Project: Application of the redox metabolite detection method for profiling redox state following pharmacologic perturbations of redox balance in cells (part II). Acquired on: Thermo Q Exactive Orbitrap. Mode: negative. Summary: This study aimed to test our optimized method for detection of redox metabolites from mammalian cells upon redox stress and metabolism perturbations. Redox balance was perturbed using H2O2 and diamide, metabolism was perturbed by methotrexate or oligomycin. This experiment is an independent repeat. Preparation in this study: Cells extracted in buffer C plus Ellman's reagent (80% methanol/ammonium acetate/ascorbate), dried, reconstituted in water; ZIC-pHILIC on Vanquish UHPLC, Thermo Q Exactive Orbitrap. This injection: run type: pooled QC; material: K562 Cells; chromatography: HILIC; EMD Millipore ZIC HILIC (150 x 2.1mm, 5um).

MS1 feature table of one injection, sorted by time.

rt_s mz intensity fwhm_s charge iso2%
668 135.025 1.5e5 20 - -
668 587.032 1.4e5 16 1 -
668 456.993 1.2e5 11 - -
668 346.948 7.1e4 15 - -
668 725.916 6.7e4 22 - -
668 528.459 6.4e4 13 - -
668 112.988 6.1e4 9 - -
668 565.962 4.3e4 11 - -
668 200.174 4.1e4 28 - -
668 118.041 3.9e4 15 - -
668 157.051 3.8e4 20 - -
668 264.977 3.6e4 7 - -
668 320.048 3.6e4 14 - -
668 669.901 3.5e4 34 - -
668 598.931 3.4e4 8 - -
671 393.008 3.0e5 13 1 -
671 549.939 2.2e5 23 - -
671 189.052 1.8e5 13 - -
671 308.979 7.3e4 13 - -
671 348.956 7.0e4 21 - -
671 157.012 6.2e4 31 - -
671 742.072 5.7e4 17 - -
671 213.186 5.2e4 166 - -
671 446.933 4.9e4 17 - -
671 169.087 4.5e4 22 - -
671 551.939 4.5e4 21 - -
671 527.066 4.1e4 11 - -
671 224.083 3.7e4 16 - -
671 649.919 3.5e4 22 - -
672 319.044 3.6e5 18 - -
672 536.069 9.4e4 11 - -
673 135.037 9.8e4 13 - -
673 178.051 5.5e4 15 - -
673 362.051 4.2e4 11 - -
674 417.022 4.5e4 23 - -
675 113.061 3.8e4 39 - -
677 357.000 3.0e5 12 1 -
677 132.030 1.9e5 11 - -
677 378.982 1.5e5 11 - -
677 523.058 1.0e5 11 1 -
677 135.036 9.0e4 18 - -
677 349.055 8.5e4 19 - -
677 545.041 5.0e4 12 - -
677 92.022 4.5e4 81 - -
678 467.045 1.1e5 12 - -
678 476.960 7.1e4 12 - -
678 563.115 6.4e4 8 - -
679 285.073 4.3e5 10 1 -
679 401.061 3.6e5 11 1 -
679 175.036 2.3e5 11 - -
679 135.971 2.0e5 175 - -
679 254.992 1.6e5 11 - -
679 426.956 1.1e5 23 1 -
679 447.064 1.0e5 13 1 -
679 362.998 5.8e4 10 - -
679 325.066 4.2e4 12 - -
679 519.053 4.2e4 10 - -
679 489.077 4.1e4 13 - -
679 143.035 3.8e4 13 - -
679 160.962 3.6e4 11 - -
679 304.061 3.4e4 9 - -
682 117.019 2.1e5 400 - -
682 154.975 1.2e5 11 - -
682 372.004 5.9e4 15 - -
682 112.988 5.4e4 42 - -
682 124.040 4.4e4 63 - -
682 481.001 3.8e4 16 - -
682 116.983 3.7e4 31 - -
682 146.025 3.7e4 74 - -
684 241.012 2.3e5 11 1 -
684 373.101 9.9e4 12 1 -
684 275.089 9.7e4 11 - -
684 368.059 6.0e4 13 - -
684 169.087 3.4e4 68 - -
686 152.989 1.0e5 7 - -
686 371.539 7.7e4 15 2 -
686 219.563 5.8e4 18 - -
686 254.876 5.1e4 48 - -
686 434.852 3.4e4 42 - -
688 78.959 4.3e5 15 - -
688 261.949 4.2e5 18 1 11
688 367.053 2.3e5 34 - -
688 440.133 1.4e5 12 1 -
688 402.012 8.7e4 22 1 -
688 239.140 7.0e4 59 - -
688 197.996 6.0e4 13 - -
688 385.063 4.1e4 31 - -
688 289.068 3.8e4 9 - -
688 201.136 3.7e4 18 - -
688 170.028 3.5e4 42 - -
690 152.927 1.1e5 87 - -
690 260.893 9.9e4 36 - -
690 744.087 9.8e4 15 1 -
690 241.060 5.5e4 20 - -
690 353.009 4.8e4 16 - -
690 358.870 4.1e4 28 - -
690 206.968 3.8e4 26 - -
690 72.993 3.6e4 26 - -
692 118.999 3.1e5 15 - -
692 238.898 6.4e4 38 - -
